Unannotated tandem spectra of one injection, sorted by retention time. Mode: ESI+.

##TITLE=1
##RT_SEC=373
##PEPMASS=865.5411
Mass | abundance
----- | -----
80.948 | 5
123.036 | 3
123.083 | 4
377.180 | 3
415.278 | 16
416.282 | 7
431.220 | 4
473.240 | 100
474.249 | 21
475.241 | 34
476.242 | 7
477.247 | 5
END

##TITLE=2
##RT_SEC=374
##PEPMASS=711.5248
Mass | abundance
----- | -----
81.071 | 2
135.118 | 2
163.149 | 2
175.145 | 4
181.121 | 4
195.136 | 5
201.160 | 2
221.153 | 4
243.212 | 2
247.168 | 2
273.220 | 2
275.198 | 3
295.154 | 2
301.218 | 4
315.085 | 2
319.229 | 17
320.228 | 3
321.257 | 4
339.272 | 3
357.278 | 100
358.283 | 22
359.280 | 3
END

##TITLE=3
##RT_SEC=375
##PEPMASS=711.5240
Mass | abundance
----- | -----
155.101 | 5
215.179 | 8
223.094 | 5
229.196 | 4
265.140 | 4
275.199 | 7
319.230 | 17
339.269 | 8
357.279 | 100
358.284 | 33
359.284 | 8
437.277 | 4
END

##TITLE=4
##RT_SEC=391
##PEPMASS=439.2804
Mass | abundance
----- | -----
109.101 | 5
121.107 | 5
123.039 | 10
137.060 | 5
204.181 | 5
217.191 | 5
227.062 | 5
309.129 | 5
352.248 | 12
353.254 | 6
383.326 | 8
384.328 | 6
421.271 | 6
437.198 | 16
439.276 | 100
END

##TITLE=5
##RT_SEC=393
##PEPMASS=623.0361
Mass | abundance
----- | -----
269.933 | 5
290.930 | 5
329.950 | 4
331.954 | 9
351.960 | 8
393.971 | 11
413.979 | 10
415.971 | 9
455.990 | 17
457.985 | 8
475.992 | 14
477.991 | 31
478.988 | 5
540.005 | 94
541.010 | 10
558.012 | 26
559.025 | 6
623.032 | 100
END

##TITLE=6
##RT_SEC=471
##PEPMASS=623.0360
Mass | abundance
----- | -----
125.991 | 4
290.924 | 7
292.921 | 4
331.954 | 9
373.964 | 5
393.971 | 17
413.978 | 13
415.971 | 11
455.988 | 17
475.994 | 19
477.990 | 35
478.988 | 5
540.005 | 100
541.008 | 10
558.016 | 22
559.014 | 6
623.034 | 98
END

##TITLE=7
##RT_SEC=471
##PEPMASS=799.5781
Mass | abundance
----- | -----
123.041 | 2
158.958 | 2
181.080 | 2
245.152 | 3
319.247 | 2
337.250 | 6
338.247 | 3
353.250 | 4
355.263 | 100
356.266 | 30
357.276 | 4
373.273 | 17
374.274 | 2
709.538 | 3
710.520 | 5
727.532 | 7
728.529 | 6
729.539 | 3
745.538 | 6
746.539 | 4
764.547 | 2
766.578 | 2
END

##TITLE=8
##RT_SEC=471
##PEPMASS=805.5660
Mass | abundance
----- | -----
123.043 | 2
337.255 | 2
355.266 | 5
356.264 | 11
357.272 | 4
413.267 | 6
569.977 | 2
803.392 | 2
805.561 | 100
END

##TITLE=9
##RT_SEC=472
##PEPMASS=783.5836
Mass | abundance
----- | -----
159.115 | 2
193.119 | 1
245.153 | 2
247.169 | 1
275.201 | 1
311.147 | 1
319.243 | 1
337.254 | 5
338.257 | 2
355.263 | 100
356.268 | 25
357.276 | 10
358.283 | 3
373.276 | 12
374.281 | 2
729.544 | 2
730.555 | 2
END

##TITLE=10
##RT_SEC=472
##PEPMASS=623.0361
Mass | abundance
----- | -----
125.990 | 4
248.979 | 6
269.935 | 4
274.933 | 4
331.954 | 6
333.941 | 5
351.958 | 7
393.969 | 17
413.977 | 11
415.976 | 12
455.991 | 13
457.985 | 5
475.987 | 15
477.990 | 34
540.006 | 100
541.006 | 8
558.015 | 36
619.437 | 5
623.034 | 96
END

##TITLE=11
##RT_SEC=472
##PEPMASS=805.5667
Mass | abundance
----- | -----
123.045 | 3
197.075 | 2
209.077 | 2
294.932 | 3
355.262 | 5
356.266 | 4
357.273 | 4
413.263 | 3
795.516 | 2
802.514 | 3
805.559 | 100
END

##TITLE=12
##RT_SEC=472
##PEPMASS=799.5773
Mass | abundance
----- | -----
123.042 | 5
195.097 | 4
227.186 | 6
311.142 | 4
337.251 | 8
338.263 | 4
355.263 | 100
356.264 | 32
358.269 | 5
373.272 | 11
374.272 | 4
375.278 | 4
709.533 | 4
710.520 | 7
727.529 | 12
728.541 | 5
730.547 | 4
745.542 | 8
END

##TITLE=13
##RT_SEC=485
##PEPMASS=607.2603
Mass | abundance
----- | -----
181.053 | 5
235.130 | 10
255.120 | 5
263.160 | 5
349.195 | 5
519.228 | 13
547.237 | 22
548.236 | 6
549.255 | 5
579.263 | 14
580.267 | 8
607.253 | 100
END

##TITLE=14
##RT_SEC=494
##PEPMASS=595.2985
Mass | abundance
----- | -----
122.064 | 6
123.041 | 7
128.953 | 5
169.050 | 5
177.114 | 5
193.079 | 6
195.101 | 7
196.065 | 5
216.919 | 5
235.132 | 6
312.307 | 5
487.234 | 5
535.266 | 30
536.268 | 12
566.275 | 6
580.281 | 10
581.267 | 6
595.292 | 100
END

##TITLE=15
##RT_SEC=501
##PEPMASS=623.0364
Mass | abundance
----- | -----
289.943 | 7
311.946 | 5
329.962 | 4
331.957 | 15
353.957 | 5
373.964 | 8
393.969 | 18
395.961 | 5
413.980 | 11
415.974 | 14
455.988 | 20
457.992 | 6
475.995 | 22
477.989 | 42
540.006 | 87
541.015 | 11
558.018 | 38
623.032 | 100
END

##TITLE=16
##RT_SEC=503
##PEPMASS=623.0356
Mass | abundance
----- | -----
269.933 | 5
289.947 | 4
329.959 | 4
331.950 | 8
351.958 | 4
393.971 | 13
413.976 | 7
415.976 | 7
455.987 | 19
457.987 | 4
475.992 | 12
477.990 | 32
540.006 | 85
541.005 | 7
558.016 | 35
623.030 | 100
END

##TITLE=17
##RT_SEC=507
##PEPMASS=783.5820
Mass | abundance
----- | -----
123.042 | 3
123.118 | 4
207.098 | 3
293.139 | 3
319.244 | 7
337.251 | 5
355.263 | 100
356.267 | 34
357.276 | 13
358.285 | 5
373.273 | 14
374.280 | 10
711.542 | 3
712.534 | 3
729.539 | 5
730.542 | 4
END

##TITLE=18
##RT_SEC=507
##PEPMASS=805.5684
Mass | abundance
----- | -----
163.074 | 5
200.952 | 4
216.927 | 4
483.217 | 3
803.468 | 4
805.560 | 100
END

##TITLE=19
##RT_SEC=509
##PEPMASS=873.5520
Mass | abundance
----- | -----
221.117 | 6
409.217 | 5
559.663 | 6
827.539 | 100
828.542 | 40
829.544 | 14
END

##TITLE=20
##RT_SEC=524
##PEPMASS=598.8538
Mass | abundance
----- | -----
123.041 | 5
200.949 | 5
221.112 | 3
253.109 | 4
595.291 | 74
596.294 | 100
597.296 | 26
END

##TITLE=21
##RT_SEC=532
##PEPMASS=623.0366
Mass | abundance
----- | -----
289.943 | 4
331.956 | 6
333.949 | 4
351.960 | 4
353.952 | 5
393.972 | 11
413.975 | 7
415.972 | 10
455.990 | 16
457.988 | 5
475.997 | 12
477.990 | 28
478.986 | 5
540.005 | 76
541.012 | 8
558.022 | 20
621.274 | 5
623.033 | 100
END

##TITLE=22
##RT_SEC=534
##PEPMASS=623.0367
Mass | abundance
----- | -----
221.117 | 4
237.113 | 3
289.945 | 4
331.956 | 10
333.953 | 4
351.959 | 7
393.973 | 17
413.975 | 7
415.971 | 12
455.988 | 14
457.983 | 8
475.995 | 15
477.987 | 28
478.997 | 5
540.006 | 72
541.007 | 9
558.014 | 20
621.265 | 5
623.032 | 100
END

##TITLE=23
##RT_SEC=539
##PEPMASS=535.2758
Mass | abundance
----- | -----
205.016 | 4
237.113 | 7
251.121 | 5
281.048 | 5
319.187 | 5
389.299 | 5
435.247 | 6
475.349 | 6
502.287 | 5
507.272 | 7
509.295 | 5
533.271 | 5
535.271 | 100
END

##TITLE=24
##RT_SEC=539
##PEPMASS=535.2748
Mass | abundance
----- | -----
137.060 | 5
191.069 | 5
267.006 | 5
292.149 | 4
447.214 | 6
447.257 | 5
463.284 | 4
507.271 | 12
508.287 | 5
532.406 | 4
535.273 | 100
END

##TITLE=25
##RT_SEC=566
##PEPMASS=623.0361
Mass | abundance
----- | -----
209.078 | 5
331.958 | 8
349.968 | 4
393.966 | 10
413.978 | 10
455.987 | 6
457.984 | 7
475.993 | 16
477.990 | 39
540.004 | 82
541.003 | 4
558.018 | 22
623.031 | 100
END

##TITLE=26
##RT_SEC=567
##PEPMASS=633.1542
Mass | abundance
----- | -----
123.078 | 3
158.960 | 3
164.080 | 3
181.082 | 4
195.103 | 3
197.080 | 4
200.952 | 3
223.095 | 3
226.950 | 6
236.142 | 3
237.106 | 4
249.115 | 3
279.119 | 3
310.834 | 3
360.323 | 3
375.285 | 3
631.499 | 3
633.152 | 100
END

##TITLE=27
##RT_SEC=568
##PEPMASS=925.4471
Mass | abundance
----- | -----
158.963 | 9
197.080 | 9
246.077 | 6
354.896 | 6
428.161 | 6
925.446 | 100
END

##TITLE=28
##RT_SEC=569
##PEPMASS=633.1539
Mass | abundance
----- | -----
80.949 | 4
123.043 | 5
137.059 | 6
181.084 | 3
184.888 | 3
217.060 | 2
223.089 | 3
226.955 | 3
242.845 | 2
249.110 | 2
311.153 | 3
336.205 | 2
560.364 | 2
630.290 | 2
631.499 | 3
633.153 | 100
END

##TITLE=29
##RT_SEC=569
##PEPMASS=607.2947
Mass | abundance
----- | -----
123.042 | 6
123.126 | 4
184.886 | 5
193.086 | 5
197.077 | 5
200.950 | 17
209.078 | 6
216.920 | 5
221.117 | 5
223.061 | 5
235.131 | 5
285.010 | 4
305.210 | 4
355.070 | 9
365.159 | 5
547.271 | 14
548.281 | 8
604.334 | 5
605.358 | 4
605.389 | 5
607.293 | 100
END

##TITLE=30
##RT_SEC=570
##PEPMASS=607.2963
Mass | abundance
----- | -----
123.042 | 19
137.057 | 9
181.050 | 5
181.083 | 10
184.886 | 5
191.071 | 5
200.951 | 16
209.075 | 5
223.098 | 9
226.949 | 13
237.111 | 5
251.129 | 8
323.145 | 6
379.166 | 5
461.236 | 6
473.235 | 6
495.263 | 5
506.341 | 6
547.273 | 35
548.268 | 14
549.266 | 5
607.291 | 100
END

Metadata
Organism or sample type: Homo sapiens
Acquired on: maXis
Sample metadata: clinical group: Crohn's disease; material: feces
Project: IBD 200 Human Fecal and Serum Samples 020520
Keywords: human, fecal, IBD
